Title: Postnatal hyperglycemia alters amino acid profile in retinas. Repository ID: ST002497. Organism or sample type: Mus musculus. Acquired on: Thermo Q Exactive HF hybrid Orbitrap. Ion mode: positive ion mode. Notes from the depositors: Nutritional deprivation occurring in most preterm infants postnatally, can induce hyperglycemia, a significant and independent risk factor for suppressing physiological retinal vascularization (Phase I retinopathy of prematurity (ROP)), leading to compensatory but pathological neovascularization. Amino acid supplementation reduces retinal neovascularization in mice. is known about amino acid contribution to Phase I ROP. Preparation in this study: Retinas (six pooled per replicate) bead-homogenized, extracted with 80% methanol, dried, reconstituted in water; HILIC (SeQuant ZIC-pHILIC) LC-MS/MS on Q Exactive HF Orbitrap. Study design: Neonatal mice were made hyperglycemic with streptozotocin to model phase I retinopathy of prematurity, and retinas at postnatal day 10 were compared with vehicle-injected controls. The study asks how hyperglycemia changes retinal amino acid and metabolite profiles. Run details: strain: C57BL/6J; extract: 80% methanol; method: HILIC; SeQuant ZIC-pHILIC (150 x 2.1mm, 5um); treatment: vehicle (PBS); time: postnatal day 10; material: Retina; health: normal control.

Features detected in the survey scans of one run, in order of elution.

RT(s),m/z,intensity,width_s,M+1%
195,212.020,3.4e4,10,-
195,266.161,3.3e4,6,-
195,198.112,3.1e4,17,-
195,122.071,3.0e4,32,-
195,219.076,2.8e4,7,-
195,342.238,2.8e4,6,-
195,139.112,2.2e4,7,-
195,185.092,2.1e4,8,-
196,229.155,2.2e5,8,-
196,282.137,1.9e5,8,-
196,230.150,1.9e5,6,-
196,360.274,1.7e5,8,-
196,453.343,1.6e5,10,23
196,387.719,1.5e5,9,42
196,231.170,1.4e5,6,-
196,218.084,1.3e5,6,-
196,216.159,1.3e5,8,-
196,216.069,1.3e5,7,-
196,167.107,1.3e5,13,-
196,314.232,1.2e5,7,-
196,166.086,1.2e5,9,-
196,184.060,1.1e5,6,-
196,196.097,9.9e4,8,-
196,276.123,9.9e4,6,-
196,180.081,9.8e4,8,-
196,358.258,9.7e4,8,-
196,161.074,8.9e4,7,-
196,198.149,8.0e4,8,-
196,166.097,7.9e4,33,-
196,188.139,7.9e4,6,-
196,185.117,7.3e4,16,-
196,225.999,7.1e4,6,-
196,201.112,7.0e4,8,-
196,272.160,7.0e4,6,-
196,290.159,6.7e4,7,-
196,173.128,6.7e4,8,-
196,282.191,6.2e4,7,-
196,222.091,5.8e4,7,-
196,174.112,5.7e4,21,-
196,109.102,5.5e4,13,-
196,158.117,5.4e4,12,-
196,170.081,5.4e4,8,-
196,161.128,5.2e4,6,-
196,257.149,4.8e4,34,-
196,199.108,4.8e4,6,-
196,202.144,4.4e4,33,-
196,165.091,4.4e4,10,-
196,143.082,4.2e4,8,-
196,153.091,4.0e4,9,-
196,143.107,3.9e4,6,-
196,228.134,3.8e4,7,-
196,326.980,3.8e4,6,-
196,171.102,3.5e4,24,-
196,181.097,3.2e4,9,-
196,209.138,3.2e4,9,-
196,141.091,3.1e4,24,-
196,213.123,3.1e4,14,-
196,133.079,3.0e4,11,-
196,199.096,2.9e4,12,-
196,189.123,2.7e4,9,-
196,193.133,2.7e4,18,-
196,101.060,2.6e4,8,-
196,260.149,2.6e4,10,-
196,200.128,2.6e4,9,-
196,136.076,2.4e4,29,-
196,119.064,2.4e4,9,-
196,228.159,2.4e4,8,-
196,199.133,2.3e4,11,-
196,202.086,2.2e4,6,-
196,125.096,2.1e4,7,-
196,288.253,2.1e4,12,-
198,208.097,2.3e5,6,-
198,332.243,2.0e5,7,20
198,204.123,1.4e5,7,-
198,183.102,1.3e5,8,-
198,120.081,9.7e4,6,-
198,244.165,9.5e4,6,-
198,286.201,9.0e4,7,-
198,220.097,8.9e4,6,-
198,261.121,8.9e4,13,-
198,285.133,7.6e4,7,-
198,185.128,7.0e4,9,-
198,216.134,6.8e4,9,-
198,402.212,6.3e4,5,-
198,174.149,6.2e4,21,-
198,95.086,5.4e4,9,-
198,340.259,4.9e4,8,-
198,348.134,4.8e4,6,-
198,288.013,4.3e4,6,-
198,169.086,4.2e4,17,-
198,186.112,4.0e4,26,-
198,252.123,3.9e4,5,-
198,216.123,3.8e4,10,-
198,236.149,3.7e4,11,-
198,165.076,3.5e4,6,-
198,140.082,3.4e4,21,-
198,97.065,3.1e4,10,-
198,160.133,2.9e4,8,-
198,364.196,2.7e4,6,-
198,151.087,2.3e4,20,-
198,472.179,2.3e4,14,-
198,133.086,2.1e4,9,-
199,173.074,1.6e5,13,-
199,307.115,1.1e5,15,17
199,330.227,7.6e4,10,24
199,214.155,3.9e4,12,-
199,150.055,3.0e4,13,-
199,298.346,3.0e4,41,-
201,212.149,1.0e5,22,-
201,224.041,8.3e4,21,-
201,120.066,2.8e4,58,-
203,250.051,1.3e5,32,-
203,135.102,6.8e4,18,-
203,105.074,3.8e4,68,-
203,134.027,3.8e4,25,-
205,152.128,1.1e5,17,-
205,212.041,2.6e4,11,-
207,165.048,5.7e4,12,-
207,73.077,4.7e4,5,-
207,84.056,4.0e4,65,-
207,117.091,2.3e4,15,-
207,171.076,2.1e4,21,-
208,157.170,1.2e5,52,8
208,215.070,6.4e4,17,-
211,168.946,1.3e5,129,-
211,142.086,1.0e5,22,-
211,190.053,4.6e4,41,-
211,219.080,4.3e4,44,-
211,184.144,3.6e4,16,-
211,270.315,2.1e4,42,-
212,236.091,2.1e5,45,-
212,227.175,2.0e5,27,11
212,103.087,1.2e5,16,-
212,152.016,1.0e5,13,-
212,195.058,6.0e4,16,-
212,225.134,3.6e4,31,-
212,224.149,2.8e4,60,-
212,194.060,2.5e4,28,-
212,134.071,2.4e4,27,-
216,176.079,3.1e4,20,-
217,125.071,2.0e5,72,-
217,166.065,1.8e5,41,-
217,222.052,8.2e4,16,-
217,218.096,5.5e4,23,-
217,222.079,4.3e4,48,-
220,212.151,2.5e4,26,-
223,176.085,8.8e4,22,-
223,144.927,6.5e4,190,-
223,159.059,3.3e4,23,-
224,146.081,8.8e4,19,-
224,70.066,3.3e4,21,-
224,221.050,3.2e4,8,-
224,224.109,2.4e4,21,-
228,223.106,1.9e5,25,-
228,221.052,4.0e4,14,-
228,83.048,2.4e4,22,-
228,132.077,2.3e4,27,-
232,120.056,1.1e5,12,-
232,110.060,3.4e4,27,-
232,170.092,2.6e4,33,-
232,218.211,2.3e4,31,-
232,78.956,2.3e4,145,-
234,83.075,2.3e4,37,-
235,151.032,1.5e5,14,6
235,168.123,1.2e5,25,6
235,221.050,3.3e4,15,-
236,175.108,5.6e4,23,-
236,237.095,2.4e4,48,-
238,298.192,2.3e4,18,-
239,73.077,4.1e4,8,-
242,299.094,4.4e4,29,-
242,298.002,2.9e4,28,-
242,206.138,2.4e4,30,-
243,86.061,1.6e5,24,-
243,300.092,1.5e5,29,-
243,133.097,6.6e4,23,-
243,174.022,6.4e4,29,-
243,180.102,4.5e4,23,-
243,103.956,3.4e4,121,-
245,233.914,1.6e5,22,-
246,235.913,1.3e5,27,5
246,330.948,2.8e4,48,-
248,130.967,8.3e4,48,-
248,134.081,7.3e4,20,-
248,402.070,2.6e4,25,-
249,194.081,1.9e5,43,-
249,142.097,1.3e5,27,-
249,132.965,3.2e4,76,-
249,145.013,3.2e4,39,-
249,152.070,2.6e4,21,-
249,164.079,2.4e4,22,-
252,151.061,2.2e4,32,-
253,260.185,2.5e5,65,-
253,178.029,3.2e4,33,-
253,132.077,2.4e4,37,-
256,172.108,1.2e5,16,-
256,72.045,1.0e5,16,-
256,114.055,4.0e4,33,-
256,195.084,2.7e4,31,-
257,118.087,9.1e4,28,-
257,176.070,3.0e4,48,-
257,139.050,2.3e4,72,-
259,261.189,3.5e4,64,-
259,204.069,3.1e4,39,-
260,113.071,6.5e4,41,-
260,79.042,4.9e4,5,-
260,122.681,3.0e4,8,-
261,234.917,7.8e4,126,-
261,222.810,4.3e4,22,-
261,127.087,3.1e4,60,-
261,211.119,2.9e4,27,-
261,322.910,2.8e4,108,-
261,89.056,2.5e4,17,-
261,78.034,2.1e4,17,-
262,277.118,4.1e4,29,-
262,258.170,4.0e4,33,-
262,212.033,3.9e4,126,-
262,243.097,3.5e4,26,-
262,120.066,2.9e4,8,-
262,226.003,2.7e4,16,-
262,331.956,2.1e4,62,-
262,112.076,2.1e4,54,-
264,127.050,1.1e5,29,-
264,144.065,6.5e4,51,-
264,160.108,2.8e4,24,-
264,85.077,2.4e4,14,-
264,249.184,2.3e4,68,-
264,130.159,2.2e4,12,-
264,359.240,2.2e4,13,-
264,141.077,2.2e4,14,-
264,158.096,2.2e4,49,-
264,235.119,2.1e4,21,-
265,96.045,1.2e5,23,-
265,202.118,4.9e4,22,-
265,383.217,2.7e4,33,-
265,237.072,2.3e4,12,-
265,904.786,2.1e4,21,-
266,79.042,6.5e4,7,-
266,347.242,3.1e4,26,-
266,279.256,2.1e4,20,-
268,80.050,2.0e5,18,10
268,154.050,1.6e5,22,-
268,304.211,9.4e4,47,-
268,287.061,6.5e4,23,-
268,131.118,3.3e4,19,-
268,155.070,2.6e4,24,-
268,236.095,2.4e4,30,-
269,175.047,1.7e5,20,10
269,102.055,9.1e4,24,-
269,122.681,5.0e4,9,-
269,123.431,4.5e4,14,-
269,123.434,4.2e4,19,-
269,143.081,3.6e4,36,-
269,284.331,3.5e4,39,-
269,107.071,3.0e4,23,-
269,405.199,2.9e4,107,-
269,212.152,2.1e4,20,-
270,265.079,5.1e4,26,-
270,122.678,5.1e4,9,-
270,142.050,4.2e4,16,-
270,230.150,3.9e4,24,-
270,222.813,3.4e4,9,-
270,126.055,2.1e4,23,-
270,98.061,2.1e4,106,-
272,126.063,2.1e4,12,-
273,97.040,1.4e5,14,-
273,136.039,9.7e4,20,-
273,282.119,3.9e4,31,-
273,124.097,3.5e4,14,-
274,167.093,5.7e4,24,-
274,115.070,2.1e4,83,-
275,154.097,3.1e4,20,-
277,124.087,1.9e5,21,-
277,177.066,1.0e5,21,-
277,109.076,5.5e4,31,-
277,150.058,5.5e4,51,-
278,120.066,1.2e5,21,-
278,400.887,3.3e4,93,-
278,172.097,3.2e4,31,-
278,166.975,2.9e4,130,-
278,187.096,2.5e4,45,-
279,153.031,4.3e4,20,-
279,154.045,2.1e4,30,-
282,161.092,6.9e4,24,-
282,157.133,5.0e4,23,-
282,123.031,3.9e4,15,-
282,186.149,3.8e4,37,-
282,143.154,3.3e4,53,-
282,154.063,2.5e4,23,-
282,206.048,2.2e4,56,-
283,69.045,1.4e5,15,-
283,205.064,1.3e5,32,-
283,225.948,5.1e4,29,-
283,85.011,2.2e4,27,-
288,170.117,4.8e4,43,-
289,180.044,9.2e4,32,-
289,150.038,4.8e4,28,-
289,246.241,2.5e4,34,-
289,115.051,2.1e4,18,-
290,302.196,1.1e5,47,-
290,130.086,1.0e5,75,-
290,149.046,5.9e4,26,-
290,203.139,3.1e4,49,-
292,176.037,1.4e5,27,6
292,179.103,5.2e4,25,-
292,188.128,4.0e4,45,-
292,159.014,3.0e4,15,-
293,170.092,6.8e4,26,-
294,148.097,1.2e5,19,-
294,246.099,2.9e4,37,-
299,193.108,2.2e4,26,-
300,256.059,7.5e4,189,-
300,246.238,2.8e4,16,-
300,386.938,2.6e4,32,-
300,296.918,2.4e4,121,-
300,263.139,2.2e4,42,-
301,274.164,2.3e4,34,-
305,234.133,4.7e4,36,-
305,87.056,3.8e4,18,-
307,230.060,7.9e4,24,-
308,226.053,1.5e5,22,-
308,265.960,5.6e4,47,-
308,233.149,3.5e4,34,-
308,267.958,2.2e4,36,-
310,146.027,1.8e5,24,-
310,139.050,1.7e5,24,6
310,121.040,7.7e4,21,-
310,150.034,7.1e4,25,-
310,179.970,3.4e4,17,-
311,124.087,2.4e5,117,-
311,134.081,1.7e5,18,-
311,344.928,5.9e4,55,-
311,106.087,5.0e4,21,-
311,346.926,2.8e4,44,-
312,271.074,3.1e4,28,-
312,218.084,3.0e4,25,-
315,308.085,3.7e4,24,-
315,117.055,2.6e4,20,-
315,313.038,2.5e4,18,-
317,113.035,1.4e5,31,-
317,273.045,7.9e4,20,-
317,204.123,5.8e4,31,-
317,251.063,4.4e4,21,-
317,244.154,3.9e4,34,-
317,462.151,2.3e4,20,-
319,242.222,8.2e4,67,-
319,286.103,7.5e4,24,12
319,183.101,5.7e4,30,-
319,160.133,4.1e4,25,-
319,154.061,3.8e4,24,-
319,229.082,3.4e4,21,-
319,150.055,2.3e4,20,-
321,102.055,9.9e4,17,-
321,294.254,3.7e4,55,-
321,241.104,3.4e4,27,-
322,168.065,5.7e4,20,-
322,124.040,4.5e4,27,-
325,229.155,1.9e5,32,11
325,206.081,8.3e4,18,12
325,261.121,5.6e4,90,-
325,169.061,3.2e4,28,-
327,401.003,5.0e4,15,-
328,269.160,4.3e4,37,-
328,232.092,4.1e4,13,-
328,240.102,3.7e4,25,-
329,251.988,1.2e5,19,-
329,379.021,4.4e4,14,-
329,423.084,3.6e4,22,-
331,254.102,8.7e4,23,14
331,75.056,3.1e4,19,-
331,227.970,2.2e4,18,-
332,232.089,9.1e4,15,-
332,212.040,3.1e4,25,-
332,222.079,2.5e4,23,-
334,232.219,8.1e4,7,-
334,151.061,5.9e4,25,-
334,189.123,4.2e4,41,-
334,312.130,3.0e4,20,-
334,212.152,2.9e4,7,-
335,224.091,1.1e5,25,-
335,253.022,7.7e4,19,-
335,283.103,6.6e4,23,-
335,85.029,4.0e4,28,-
335,317.960,3.8e4,21,-
335,236.091,3.6e4,20,-
335,161.165,3.2e4,103,-
335,136.076,2.3e4,28,-
335,144.951,2.1e4,31,-
336,137.065,1.4e5,5,-
336,156.998,5.3e4,16,-
336,173.081,3.9e4,27,-
336,182.081,2.5e4,28,-
336,152.082,2.3e4,43,-
336,422.141,2.2e4,28,-
336,269.322,2.2e4,7,-
338,282.190,8.3e4,31,-
338,100.040,5.9e4,15,-
338,226.227,2.1e4,30,-
339,117.066,7.8e4,18,-
340,222.811,2.7e4,19,-
